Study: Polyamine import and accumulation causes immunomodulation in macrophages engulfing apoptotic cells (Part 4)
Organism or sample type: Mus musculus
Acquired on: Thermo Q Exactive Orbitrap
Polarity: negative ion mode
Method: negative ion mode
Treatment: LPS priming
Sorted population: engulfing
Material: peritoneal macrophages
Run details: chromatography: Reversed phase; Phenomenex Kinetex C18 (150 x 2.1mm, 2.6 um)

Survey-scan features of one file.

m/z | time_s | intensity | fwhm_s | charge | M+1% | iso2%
404.958 | 52 | 1.2e4 | 1 | - | - | -
292.966 | 53 | 8.9e4 | 16 | - | - | -
614.949 | 53 | 7.8e4 | 10 | - | - | -
682.936 | 53 | 5.7e4 | 3 | - | - | -
173.103 | 53 | 3.2e4 | 9 | - | - | -
668.957 | 53 | 2.6e4 | 4 | - | - | -
140.970 | 53 | 2.2e4 | 4 | - | - | -
539.954 | 53 | 2.1e4 | 2 | - | - | -
157.993 | 53 | 2.1e4 | 4 | - | - | -
914.927 | 53 | 1.9e4 | 4 | - | - | -
498.956 | 53 | 1.6e4 | 4 | - | - | -
712.925 | 53 | 2.6e4 | 7 | - | - | -
142.011 | 53 | 2.2e4 | 9 | - | - | -
496.928 | 53 | 2.1e4 | 3 | - | - | -
573.948 | 53 | 2.0e4 | 2 | - | - | -
654.941 | 53 | 1.7e4 | 2 | - | - | -
144.972 | 53 | 1.7e4 | 4 | - | - | -
412.966 | 54 | 1.4e5 | 11 | - | - | -
532.946 | 54 | 7.9e4 | 4 | - | - | -
278.950 | 54 | 4.1e4 | 8 | - | - | -
548.920 | 54 | 3.2e4 | 4 | - | - | -
264.970 | 54 | 3.0e4 | 6 | - | - | -
510.944 | 54 | 2.9e4 | 6 | - | - | -
832.927 | 54 | 2.5e4 | 2 | - | - | -
436.963 | 54 | 1.8e4 | 3 | - | - | -
416.953 | 54 | 1.5e4 | 4 | - | - | -
210.962 | 54 | 1.4e4 | 5 | - | - | -
290.985 | 54 | 1.2e4 | 2 | - | - | -
480.953 | 54 | 6.5e4 | 5 | - | - | -
600.934 | 54 | 5.2e4 | 4 | - | - | -
466.974 | 54 | 5.1e4 | 7 | - | - | -
668.921 | 54 | 3.7e4 | 3 | - | - | -
750.924 | 54 | 3.1e4 | 5 | - | - | -
422.948 | 54 | 2.6e4 | 4 | - | - | -
616.906 | 54 | 2.0e4 | 2 | - | - | -
76.002 | 54 | 2.0e4 | 52 | - | - | -
504.951 | 54 | 1.9e4 | 3 | - | - | -
684.893 | 54 | 1.8e4 | 2 | - | - | -
624.894 | 54 | 1.6e4 | 4 | - | - | -
317.987 | 54 | 1.5e4 | 6 | - | - | -
562.957 | 54 | 5.2e4 | 5 | - | - | -
548.941 | 54 | 3.2e4 | 4 | - | - | -
263.979 | 54 | 3.1e4 | 16 | - | - | -
480.933 | 54 | 2.5e4 | 6 | - | - | -
736.907 | 54 | 2.0e4 | 3 | - | - | -
602.892 | 54 | 1.8e4 | 3 | - | - | -
630.945 | 54 | 1.8e4 | 3 | - | - | -
640.925 | 54 | 1.6e4 | 2 | - | - | -
450.943 | 55 | 9.6e4 | 5 | - | - | -
398.950 | 55 | 8.1e4 | 6 | - | - | -
518.930 | 55 | 7.5e4 | 4 | - | - | -
452.959 | 55 | 4.7e4 | 5 | - | - | -
414.961 | 55 | 4.1e4 | 4 | - | - | -
586.918 | 55 | 3.9e4 | 4 | - | - | -
400.945 | 55 | 2.9e4 | 5 | - | - | -
534.904 | 55 | 2.9e4 | 4 | - | - | -
654.906 | 55 | 2.8e4 | 3 | - | - | -
334.950 | 55 | 2.6e4 | 6 | - | - | -
572.938 | 55 | 2.1e4 | 3 | - | - | -
520.889 | 55 | 2.1e4 | 8 | - | - | -
414.925 | 55 | 1.9e4 | 7 | - | - | -
506.909 | 55 | 1.9e4 | 2 | - | - | -
318.980 | 55 | 1.8e4 | 4 | - | - | -
616.929 | 55 | 1.7e4 | 2 | - | - | -
388.922 | 55 | 1.4e4 | 8 | - | - | -
670.878 | 55 | 1.4e4 | 2 | - | - | -
167.996 | 55 | 1.2e4 | 11 | - | - | -
708.876 | 55 | 1.1e4 | 2 | - | - | -
384.971 | 55 | 1.0e5 | 6 | - | - | -
114.988 | 55 | 5.4e4 | 33 | - | - | -
346.937 | 55 | 3.5e4 | 5 | - | - | -
428.940 | 55 | 3.5e4 | 6 | - | - | -
466.918 | 55 | 2.6e4 | 6 | - | - | -
354.961 | 55 | 2.3e4 | 4 | - | - | -
490.936 | 55 | 2.2e4 | 6 | - | - | -
558.922 | 55 | 2.0e4 | 5 | - | - | -
412.945 | 55 | 2.0e4 | 7 | - | - | -
588.877 | 55 | 1.7e4 | 3 | - | - | -
306.955 | 55 | 1.7e4 | 5 | - | - | -
114.979 | 55 | 1.5e4 | 7 | - | - | -
626.910 | 55 | 1.4e4 | 3 | - | - | -
468.932 | 55 | 1.4e4 | 2 | - | - | -
368.940 | 55 | 1.3e5 | 8 | - | - | -
370.956 | 55 | 8.8e4 | 8 | - | - | -
466.938 | 55 | 3.7e4 | 7 | - | - | -
384.914 | 55 | 3.7e4 | 4 | - | - | -
452.902 | 55 | 3.2e4 | 5 | - | - | -
398.930 | 55 | 2.7e4 | 6 | - | - | -
612.895 | 55 | 2.2e4 | 4 | - | - | -
506.873 | 55 | 2.1e4 | 5 | - | - | -
640.890 | 55 | 2.0e4 | 4 | - | - | -
452.922 | 55 | 1.9e4 | 8 | - | - | -
542.892 | 55 | 1.8e4 | 6 | - | - | -
344.957 | 55 | 1.6e4 | 5 | - | - | -
664.850 | 55 | 1.2e4 | 5 | - | - | -
158.006 | 55 | 1.1e4 | 5 | - | - | -
169.011 | 55 | 1.1e4 | 2 | - | - | -
300.953 | 56 | 1.4e5 | 9 | - | - | -
316.947 | 56 | 1.3e5 | 16 | - | - | -
128.958 | 56 | 9.4e4 | 15 | - | - | -
436.927 | 56 | 8.4e4 | 7 | - | - | -
128.979 | 56 | 7.1e4 | 17 | - | - | -
504.915 | 56 | 6.1e4 | 5 | - | - | -
318.942 | 56 | 4.2e4 | 6 | - | - | -
490.899 | 56 | 4.0e4 | 12 | - | - | -
438.943 | 56 | 4.0e4 | 7 | - | - | -
252.947 | 56 | 3.9e4 | 10 | - | - | -
408.933 | 56 | 3.9e4 | 8 | - | - | -
572.903 | 56 | 3.6e4 | 5 | - | - | -
316.927 | 56 | 3.3e4 | 7 | - | - | -
386.930 | 56 | 3.2e4 | 5 | - | - | -
544.908 | 56 | 3.0e4 | 5 | - | - | -
372.914 | 56 | 2.5e4 | 7 | - | - | -
129.974 | 56 | 2.4e4 | 20 | - | - | -
530.892 | 56 | 2.4e4 | 7 | - | - | -
610.879 | 56 | 2.0e4 | 5 | - | - | -
560.882 | 56 | 1.6e4 | 4 | - | - | -
598.879 | 56 | 1.6e4 | 7 | - | - | -
678.867 | 56 | 1.5e4 | 4 | - | - | -
123.007 | 56 | 1.2e4 | 3 | - | - | -
113.987 | 56 | 1.3e5 | 34 | - | - | -
272.958 | 56 | 4.4e4 | 17 | - | - | -
476.920 | 56 | 3.5e4 | 7 | - | - | -
528.876 | 56 | 3.0e4 | 6 | - | - | -
370.898 | 56 | 2.9e4 | 13 | - | - | -
264.934 | 56 | 2.5e4 | 13 | - | - | -
236.939 | 56 | 2.2e4 | 15 | - | - | -
494.886 | 56 | 2.2e4 | 4 | - | - | -
168.951 | 56 | 2.0e4 | 12 | - | - | -
596.863 | 56 | 2.0e4 | 8 | - | - | -
262.954 | 56 | 1.9e4 | 11 | - | - | -
332.922 | 56 | 1.8e4 | 11 | - | - | -
492.894 | 56 | 1.8e4 | 3 | - | - | -
184.959 | 56 | 1.7e4 | 14 | - | - | -
574.861 | 56 | 1.4e4 | 6 | - | - | -
562.873 | 56 | 1.3e4 | 6 | - | - | -
454.917 | 56 | 1.2e4 | 4 | - | - | -
130.956 | 56 | 1.2e4 | 5 | - | - | -
234.923 | 57 | 7.3e4 | 15 | - | - | -
322.913 | 57 | 4.7e4 | 14 | - | - | -
320.934 | 57 | 2.7e4 | 11 | - | - | -
558.887 | 57 | 2.1e4 | 11 | - | - | -
238.989 | 57 | 1.8e4 | 4 | - | - | -
93.990 | 57 | 1.6e4 | 29 | - | - | -
374.906 | 57 | 1.3e4 | 12 | - | - | -
284.916 | 57 | 1.2e4 | 3 | - | - | -
244.971 | 57 | 1.2e4 | 6 | - | - | -
172.940 | 57 | 1.0e4 | 13 | - | - | -
354.924 | 57 | 1.4e5 | 15 | - | - | -
254.926 | 57 | 9.9e4 | 18 | - | - | -
356.940 | 57 | 8.2e4 | 15 | - | - | -
229.018 | 57 | 7.9e4 | 4 | - | - | -
340.945 | 57 | 4.6e4 | 8 | - | - | -
384.935 | 57 | 4.4e4 | 10 | - | - | -
204.970 | 57 | 3.3e4 | 37 | - | - | -
304.927 | 57 | 3.1e4 | 12 | - | - | -
292.939 | 57 | 2.8e4 | 11 | - | - | -
424.928 | 57 | 2.6e4 | 12 | - | - | -
438.886 | 57 | 2.4e4 | 7 | - | - | -
290.924 | 57 | 2.2e4 | 14 | - | - | -
404.917 | 57 | 1.8e4 | 8 | - | - | -
452.876 | 57 | 1.5e4 | 10 | - | - | -
240.928 | 57 | 1.5e4 | 15 | - | - | -
290.948 | 57 | 1.3e4 | 13 | - | - | -
364.906 | 57 | 1.2e4 | 21 | - | - | -
546.866 | 57 | 1.2e4 | 2 | - | - | -
326.929 | 58 | 8.5e4 | 17 | - | - | -
422.912 | 58 | 6.9e4 | 12 | - | - | -
394.917 | 58 | 5.5e4 | 15 | - | - | -
302.911 | 58 | 4.5e4 | 14 | - | - | -
278.924 | 58 | 4.4e4 | 12 | - | - | -
336.929 | 58 | 3.3e4 | 10 | - | - | -
392.901 | 58 | 3.2e4 | 17 | - | - | -
412.883 | 58 | 3.1e4 | 11 | - | - | -
460.889 | 58 | 2.3e4 | 12 | - | - | -
342.903 | 58 | 2.1e4 | 10 | - | - | -
480.870 | 58 | 2.1e4 | 10 | - | - | -
410.891 | 58 | 2.0e4 | 6 | - | - | -
270.900 | 58 | 1.9e4 | 7 | - | - | -
384.888 | 58 | 1.7e4 | 15 | - | - | -
304.964 | 58 | 1.6e4 | 6 | - | - | -
343.994 | 58 | 1.4e4 | 12 | - | - | -
156.964 | 58 | 1.4e4 | 14 | - | - | -
130.991 | 58 | 1.2e4 | 7 | - | - | -
294.936 | 58 | 1.1e4 | 9 | - | - | -
414.900 | 58 | 1.1e4 | 4 | - | - | -
450.860 | 58 | 1.0e4 | 3 | - | - | -
462.904 | 58 | 3.5e4 | 10 | - | - | -
170.943 | 58 | 3.3e4 | 16 | - | - | -
210.936 | 58 | 2.9e4 | 15 | - | - | -
206.928 | 58 | 2.6e4 | 20 | - | - | -
358.911 | 58 | 2.5e4 | 9 | - | - | -
426.898 | 58 | 2.4e4 | 8 | - | - | -
316.900 | 58 | 2.2e4 | 13 | - | - | -
360.927 | 58 | 1.6e4 | 11 | - | - | -
338.929 | 58 | 1.5e4 | 17 | - | - | -
568.868 | 58 | 1.2e4 | 8 | - | - | -
432.893 | 58 | 1.1e4 | 3 | - | - | -
272.900 | 58 | 1.0e4 | 21 | - | - | -
104.952 | 58 | 1.6e5 | 15 | - | - | -
